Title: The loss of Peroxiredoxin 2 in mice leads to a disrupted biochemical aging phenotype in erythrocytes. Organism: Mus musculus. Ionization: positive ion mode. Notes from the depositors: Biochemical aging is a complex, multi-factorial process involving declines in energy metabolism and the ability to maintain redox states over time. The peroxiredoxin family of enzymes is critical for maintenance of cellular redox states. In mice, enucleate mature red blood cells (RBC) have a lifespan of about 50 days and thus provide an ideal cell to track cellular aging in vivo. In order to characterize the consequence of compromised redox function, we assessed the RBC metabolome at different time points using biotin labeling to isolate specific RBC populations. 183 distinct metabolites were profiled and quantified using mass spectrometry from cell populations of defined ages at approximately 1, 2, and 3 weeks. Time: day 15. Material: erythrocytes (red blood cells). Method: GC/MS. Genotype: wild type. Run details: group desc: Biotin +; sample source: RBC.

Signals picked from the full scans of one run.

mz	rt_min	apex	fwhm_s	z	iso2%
89.3	11.62	1.7e5	1	-	-
69.0	11.62	1.7e5	1	-	-
65.1	11.62	1.6e5	1	-	-
77.0	11.62	1.6e5	2	-	-
79.1	11.62	1.4e5	1	-	-
134.2	11.62	1.4e5	1	-	-
117.1	11.62	1.4e5	1	-	-
106.1	11.62	1.1e5	1	-	-
103.1	11.62	1.0e5	1	-	-
96.2	11.62	8.6e4	3	-	-
85.3	11.62	8.5e4	1	-	-
129.1	11.62	8.4e4	1	-	-
145.4	11.62	7.6e4	1	-	-
67.1	11.62	7.5e4	1	-	-
83.1	11.62	6.3e4	1	-	-
272.5	11.62	6.1e4	1	-	-
72.2	11.62	1.2e5	2	-	-
132.3	11.62	8.5e4	1	-	-
147.8	11.63	7.2e4	3	-	-
217.1	11.63	6.5e4	1	-	-
95.2	11.64	7.5e4	2	-	-
131.1	11.70	6.5e4	3	-	-
76.8	11.71	6.0e4	2	-	-
298.0	11.72	7.6e4	2	-	-
133.0	11.72	1.0e5	4	-	-
96.0	11.72	7.1e4	2	-	-
96.6	11.72	6.7e4	1	-	-
301.0	11.72	6.2e4	1	-	-
72.4	11.74	7.7e4	1	-	-
206.3	11.74	8.3e4	5	-	-
191.3	11.75	6.6e4	2	-	-
133.4	11.75	6.4e4	1	-	-
281.1	11.76	1.2e5	3	1	-
300.1	11.76	1.0e5	3	-	-
298.5	11.77	1.1e5	1	-	-
148.1	11.77	9.5e4	4	-	-
74.2	11.77	8.7e4	10	-	-
149.3	11.78	6.9e4	1	-	-
145.1	11.78	6.3e4	1	-	-
85.1	11.79	7.8e4	1	-	-
146.5	11.82	1.3e5	3	-	-
327.4	11.82	1.4e5	1	1	-
72.4	11.82	1.1e5	6	-	-
206.2	11.84	1.1e5	4	-	-
96.2	11.85	1.0e5	3	-	-
211.0	11.86	7.3e4	6	-	-
93.1	11.88	8.2e4	6	-	-
283.3	11.89	6.3e4	2	-	-
146.6	11.90	1.3e5	3	-	-
117.0	11.92	6.2e4	4	-	-
217.2	11.92	2.2e5	1	1	7
611.3	11.92	2.2e5	1	-	-
209.1	11.92	2.1e5	1	-	-
253.2	11.92	1.9e5	1	1	12
285.1	11.92	1.9e5	1	-	-
295.9	11.92	1.8e5	1	-	-
386.1	11.92	1.4e5	1	-	-
317.1	11.92	1.2e5	1	1	-
267.2	11.92	1.0e5	1	-	-
181.0	11.92	9.8e4	2	1	-
371.2	11.92	9.1e4	1	-	-
312.9	11.92	9.1e4	1	-	-
224.5	11.92	8.6e4	1	-	-
282.2	11.92	8.3e4	1	-	-
221.3	11.92	7.8e4	1	-	-
195.3	11.92	6.8e4	2	-	-
205.1	11.92	6.6e4	1	-	-
316.2	11.93	2.3e5	1	-	-
243.0	11.93	2.2e5	1	1	12
77.0	11.93	2.2e5	2	-	-
341.2	11.93	2.1e5	1	1	-
72.2	11.93	1.8e5	2	-	-
55.1	11.93	1.7e5	1	-	-
210.1	11.93	1.6e5	1	-	-
252.8	11.93	1.6e5	2	-	-
191.2	11.93	1.6e5	1	-	-
295.1	11.93	1.6e5	1	-	-
283.2	11.93	1.5e5	1	-	-
135.0	11.93	1.4e5	1	1	-
193.2	11.93	1.3e5	1	-	-
131.1	11.93	1.0e5	1	-	-
268.3	11.93	1.0e5	2	-	-
129.1	11.93	1.0e5	1	-	-
269.0	11.93	9.6e4	1	-	-
286.1	11.93	8.5e4	1	-	-
145.1	11.93	8.5e4	1	-	-
59.1	11.93	7.9e4	1	-	-
134.1	11.93	7.8e4	1	-	-
146.1	11.93	7.6e4	2	-	-
76.1	11.93	7.6e4	2	-	-
197.1	11.93	7.3e4	1	-	-
287.1	11.93	6.8e4	1	1	15
216.5	11.93	6.2e4	2	-	-
214.1	11.93	6.1e4	1	-	-
195.0	11.93	6.4e4	1	-	-
313.7	11.93	6.2e4	2	-	-
102.6	11.93	6.1e4	1	-	-
266.2	11.93	6.1e4	1	-	-
206.5	11.95	9.9e4	3	-	-
56.1	11.95	7.5e4	1	-	-
57.1	11.95	7.4e4	2	-	-
71.6	12.00	6.5e4	1	-	-
55.2	12.00	6.0e4	2	-	-
206.4	12.01	1.4e5	4	-	-
133.2	12.01	1.2e5	2	-	-
209.1	12.01	9.3e4	1	1	-
341.2	12.01	7.7e4	1	-	-
221.2	12.01	7.5e4	1	-	-
95.1	12.01	6.3e4	2	-	-
211.1	12.01	2.8e5	1	1	20
227.1	12.01	2.6e5	1	1	15
315.2	12.01	1.9e5	1	-	-
129.2	12.01	1.1e5	2	-	-
131.1	12.01	8.1e4	1	-	-
316.3	12.01	7.6e4	1	-	-
369.1	12.01	7.6e4	2	1	24
205.3	12.01	7.5e4	1	-	-
344.2	12.01	7.2e4	2	-	-
306.4	12.01	7.1e4	1	1	-
342.5	12.01	7.0e4	2	-	-
203.4	12.01	6.6e4	2	-	-
317.2	12.01	6.5e4	1	-	-
398.3	12.01	6.4e4	1	-	-
342.1	12.01	2.0e5	1	-	-
210.7	12.01	1.6e5	1	-	-
72.3	12.01	1.6e5	1	-	-
191.1	12.01	1.5e5	1	1	-
217.2	12.01	1.1e5	1	-	-
242.3	12.01	1.1e5	1	-	-
241.4	12.01	7.4e4	1	-	-
225.0	12.01	5.9e4	2	-	-
243.2	12.02	1.2e5	1	-	-
206.0	12.02	9.3e4	1	-	-
343.1	12.02	8.8e4	1	-	-
255.3	12.02	8.1e4	1	-	-
300.4	12.02	7.8e4	1	-	-
81.2	12.04	2.0e5	2	-	-
337.3	12.04	1.4e5	2	-	-
68.1	12.04	1.2e5	3	-	-
80.1	12.04	1.0e5	1	-	-
146.1	12.04	8.9e4	3	-	-
79.0	12.04	8.1e4	2	-	-
82.2	12.04	8.0e4	1	-	-
136.2	12.04	6.4e4	1	-	-
95.2	12.04	1.4e5	3	-	-
77.1	12.04	1.3e5	3	-	-
54.2	12.04	9.5e4	3	-	-
135.2	12.04	8.6e4	1	-	-
149.1	12.04	7.3e4	2	-	-
96.5	12.06	7.4e4	3	-	-
93.1	12.06	7.0e4	4	-	-
264.6	12.06	6.3e4	1	-	-
145.1	12.06	2.4e5	1	-	-
69.1	12.06	2.3e5	1	-	-
83.1	12.06	1.6e5	1	-	-
97.2	12.06	1.4e5	1	-	-
130.1	12.06	1.3e5	1	-	-
57.1	12.06	1.3e5	1	-	-
131.1	12.06	1.0e5	2	-	-
143.1	12.06	1.0e5	2	-	-
109.1	12.06	1.0e5	1	-	-
56.1	12.06	9.3e4	1	-	-
84.1	12.06	9.2e4	1	-	-
71.1	12.06	8.8e4	1	-	-
98.1	12.06	7.8e4	1	-	-
199.2	12.06	7.4e4	1	-	-
222.3	12.06	7.3e4	1	-	-
211.1	12.06	6.2e4	2	-	-
338.4	12.06	6.0e4	2	-	-
96.1	12.06	1.8e5	1	-	-
132.1	12.06	1.2e5	2	-	-
133.1	12.06	1.1e5	1	1	-
94.4	12.06	7.6e4	2	-	-
217.0	12.07	8.4e4	2	-	-
133.1	12.08	8.1e4	1	-	-
206.5	12.11	1.2e5	5	-	-
221.3	12.11	6.1e4	1	-	-
193.1	12.13	8.1e4	2	-	-
148.3	12.14	8.3e4	2	-	-
116.3	12.15	2.2e5	1	-	-
340.1	12.15	7.7e4	2	-	-
57.1	12.15	2.4e5	1	-	-
69.2	12.15	2.2e5	1	-	-
72.1	12.15	1.9e5	2	-	-
146.3	12.15	1.7e5	2	-	-
130.1	12.15	1.6e5	1	-	-
133.2	12.15	1.5e5	3	-	-
201.2	12.15	1.3e5	1	1	22
71.2	12.15	1.2e5	2	-	-
67.1	12.15	1.2e5	1	-	-
97.2	12.15	8.6e4	1	-	-
185.2	12.15	8.4e4	2	-	-
313.2	12.15	6.4e4	1	-	-
298.2	12.15	6.1e4	1	-	-
133.0	12.16	1.5e5	2	-	-
340.6	12.16	1.5e5	1	-	-
71.0	12.16	1.2e5	3	-	-
56.1	12.16	1.1e5	1	-	-
143.0	12.16	1.1e5	1	-	-
83.1	12.16	8.9e4	2	-	-
84.2	12.16	8.7e4	1	-	-
297.3	12.16	7.2e4	1	-	-
81.1	12.16	6.3e4	2	-	-
95.1	12.16	8.4e4	3	-	-
205.9	12.16	7.7e4	5	-	-
115.5	12.16	5.9e4	2	-	-
116.2	12.19	7.1e4	1	-	-
206.5	12.22	1.4e5	3	-	-
145.2	12.22	7.2e4	2	-	-
133.0	12.23	6.8e4	5	-	-
93.1	12.23	6.2e4	5	-	-
95.2	12.23	6.9e4	1	-	-
221.1	12.24	6.0e4	2	-	-
77.0	12.25	9.3e4	3	-	-
191.1	12.27	1.0e5	2	-	-
96.1	12.27	9.3e4	4	-	-
209.1	12.28	1.0e5	3	-	-
76.3	12.28	7.3e4	1	-	-
341.2	12.30	7.0e4	1	-	-
206.4	12.31	1.5e5	3	-	-
74.1	12.32	1.2e5	1	-	-
117.1	12.33	6.2e4	1	-	-
206.6	12.33	1.3e5	3	-	-
298.7	12.35	6.6e4	1	-	-
55.2	12.35	6.5e4	2	-	-
204.2	12.35	1.7e5	1	-	-
131.1	12.35	6.7e4	2	-	-
190.4	12.36	7.5e4	2	-	-
340.9	12.36	6.7e4	2	-	-
221.1	12.36	6.3e4	1	-	-
129.0	12.36	6.3e4	2	-	-
148.2	12.36	8.3e4	4	-	-
282.1	12.39	6.1e4	1	-	-
105.1	12.41	2.8e5	1	-	-
104.1	12.41	2.4e5	1	-	-
77.1	12.41	1.6e5	2	-	-
56.2	12.41	1.2e5	1	-	-
117.1	12.41	1.2e5	1	-	-
106.1	12.41	1.2e5	1	-	-
65.1	12.41	1.1e5	1	-	-
134.2	12.41	1.0e5	2	-	-
298.8	12.41	9.5e4	1	-	-
79.0	12.41	9.0e4	1	-	-
103.2	12.41	8.7e4	1	-	-
118.4	12.41	8.3e4	1	-	-
67.1	12.41	8.0e4	1	-	-
89.2	12.41	7.2e4	1	-	-
83.2	12.41	6.6e4	2	-	-
120.1	12.41	6.1e4	1	-	-
96.6	12.41	6.0e4	1	-	-
68.3	12.41	6.0e4	2	-	-
300.2	12.41	5.9e4	2	-	-
69.2	12.41	1.8e5	1	-	-
78.1	12.41	1.4e5	1	-	-
132.5	12.41	1.1e5	2	-	-
85.2	12.41	1.1e5	1	-	-
119.2	12.41	9.5e4	1	-	-
129.1	12.41	6.8e4	3	-	-
72.2	12.43	8.8e4	1	-	-
74.6	12.43	1.5e5	3	-	-
206.6	12.44	9.8e4	2	-	-
280.9	12.44	8.4e4	1	-	-
206.2	12.45	1.0e5	3	-	-
193.1	12.46	6.2e4	2	-	-
149.2	12.46	5.9e4	3	-	-
191.1	12.47	7.7e4	3	-	-
281.2	12.47	1.4e5	4	-	-
221.2	12.48	8.2e4	2	-	-
282.1	12.48	8.1e4	1	-	-
204.4	12.48	6.6e4	2	-	-
129.1	12.49	9.0e4	3	-	-
210.9	12.50	7.0e4	1	-	-
74.1	12.50	7.9e4	5	-	-
315.3	12.50	6.9e4	2	1	-
209.2	12.50	1.3e5	4	1	-
91.1	12.50	7.4e4	1	-	-
281.0	12.51	8.3e4	1	-	-
206.2	12.51	7.0e4	3	-	-
217.2	12.51	6.9e4	2	-	-
206.5	12.51	1.5e5	3	-	-
205.1	12.51	6.2e4	3	-	-
267.2	12.53	5.9e4	2	-	-
282.3	12.54	8.8e4	1	-	-
145.8	12.54	7.1e4	1	-	-
205.4	12.56	7.5e4	6	-	-
193.1	12.57	6.7e4	2	-	-
206.1	12.58	8.7e4	2	-	-
72.0	12.58	6.1e4	5	-	-
132.8	12.58	9.7e4	2	-	-
92.0	12.58	7.8e4	2	-	-
146.4	12.59	2.5e5	1	-	-
131.0	12.59	1.1e5	1	-	-
69.1	12.59	9.7e4	3	-	-
120.2	12.59	7.6e4	1	-	-
97.1	12.59	6.2e4	2	-	-
67.1	12.59	2.7e5	1	-	-
93.1	12.59	2.4e5	1	-	-
117.1	12.59	2.4e5	1	-	-
78.2	12.59	2.0e5	1	-	-
55.1	12.59	1.8e5	1	-	-
77.1	12.59	1.6e5	1	-	-
128.9	12.59	1.5e5	2	-	-
81.1	12.59	1.4e5	1	-	-
105.3	12.59	1.2e5	1	-	-
106.2	12.59	1.1e5	2	-	-
74.1	12.59	1.1e5	2	-	-
118.9	12.59	1.0e5	2	-	-
150.2	12.59	1.0e5	1	-	-
76.2	12.59	1.0e5	1	-	-
96.2	12.59	9.2e4	6	-	-
94.2	12.59	9.1e4	2	-	-
118.0	12.59	8.8e4	1	-	-
95.1	12.59	8.8e4	2	-	-
66.3	12.59	8.0e4	2	-	-
107.2	12.59	7.4e4	1	-	-
57.1	12.59	7.4e4	2	-	-
156.0	12.59	7.2e4	3	-	-
53.7	12.59	6.8e4	2	-	-
121.1	12.59	6.4e4	1	-	-
119.2	12.60	8.7e4	2	-	-
129.4	12.60	6.7e4	1	-	-
281.1	12.60	1.4e5	3	-	-
258.2	12.62	1.3e5	1	-	-
298.9	12.63	8.3e4	1	-	-
341.3	12.63	6.3e4	2	-	-
56.1	12.65	1.6e5	1	-	-
205.9	12.65	6.3e4	3	-	-
67.2	12.65	7.1e4	1	-	-
57.1	12.65	6.1e4	5	-	-
209.1	12.66	1.1e5	7	-	-
128.9	12.66	7.2e4	2	-	-
97.0	12.68	6.3e4	1	-	-
221.3	12.68	7.2e4	1	-	-
282.2	12.70	7.3e4	1	-	-
318.2	12.71	1.9e5	1	1	-
129.2	12.71	7.3e4	2	-	-
146.5	12.71	1.9e5	2	-	-
299.2	12.71	1.8e5	2	1	-
193.2	12.71	8.2e4	2	-	-
95.0	12.71	6.7e4	2	-	-
206.4	12.72	1.3e5	2	-	-
315.4	12.72	1.1e5	1	-	-
149.1	12.72	7.5e4	1	-	-
148.1	12.72	1.0e5	2	-	-
191.1	12.73	1.3e5	5	-	-
221.4	12.73	6.5e4	2	-	-
96.1	12.74	9.4e4	2	-	-
91.1	12.75	8.2e4	2	-	-
95.0	12.75	6.0e4	2	-	-
283.2	12.77	6.6e4	3	-	-
72.8	12.77	2.0e5	2	-	-
76.9	12.78	6.8e4	2	-	-
81.0	12.80	7.5e4	2	-	-
117.1	12.80	6.8e4	3	-	-
133.1	12.80	1.1e5	8	-	-
282.2	12.81	7.4e4	2	-	-
149.2	12.81	7.0e4	1	-	-
131.2	12.82	6.9e4	2	-	-
132.8	12.84	9.8e4	2	-	-
91.0	12.84	5.9e4	5	-	-
204.6	12.84	6.4e4	1	-	-
72.5	12.85	1.3e5	2	-	-
283.2	12.85	6.2e4	2	-	-
245.2	12.85	9.7e4	1	1	-
69.2	12.85	8.5e4	1	-	-
325.2	12.85	6.3e4	2	-	-
131.1	12.87	7.7e4	1	-	-
204.2	12.87	6.8e4	5	-	-
213.3	12.87	6.0e4	1	-	-
206.4	12.88	2.0e5	2	-	-
221.2	12.88	1.2e5	1	-	-
355.1	12.88	7.4e4	2	-	-
429.1	12.88	6.5e4	1	1	-
205.1	12.88	6.2e4	2	-	-
95.2	12.89	7.4e4	1	-	-
133.4	12.89	6.8e4	1	-	-
341.1	12.91	8.6e4	2	-	-
267.2	12.91	8.3e4	1	-	-
282.2	12.92	9.8e4	3	-	-
71.3	12.92	6.1e4	2	-	-
117.1	12.92	6.1e4	2	-	-
128.9	12.92	6.7e4	2	-	-
76.8	12.94	8.0e4	2	-	-
193.3	12.94	6.9e4	5	-	-
92.9	12.94	6.7e4	8	-	-
72.3	12.95	8.0e4	2	-	-
67.1	12.95	6.0e4	2	-	-
191.1	12.96	9.7e4	2	-	-
205.9	12.96	7.5e4	3	-	-
204.2	12.97	7.8e4	2	-	-
96.0	12.97	9.8e4	2	-	-
299.1	12.98	1.1e5	4	-	-
74.2	12.98	1.0e5	4	-	-
72.6	12.99	1.6e5	2	-	-
93.2	12.99	7.9e4	2	-	-
280.4	13.00	6.1e4	3	-	-
282.2	13.02	1.1e5	4	-	-
96.0	13.02	9.2e4	2	-	-
72.3	13.03	1.3e5	1	-	-
147.2	13.03	2.5e5	2	-	-
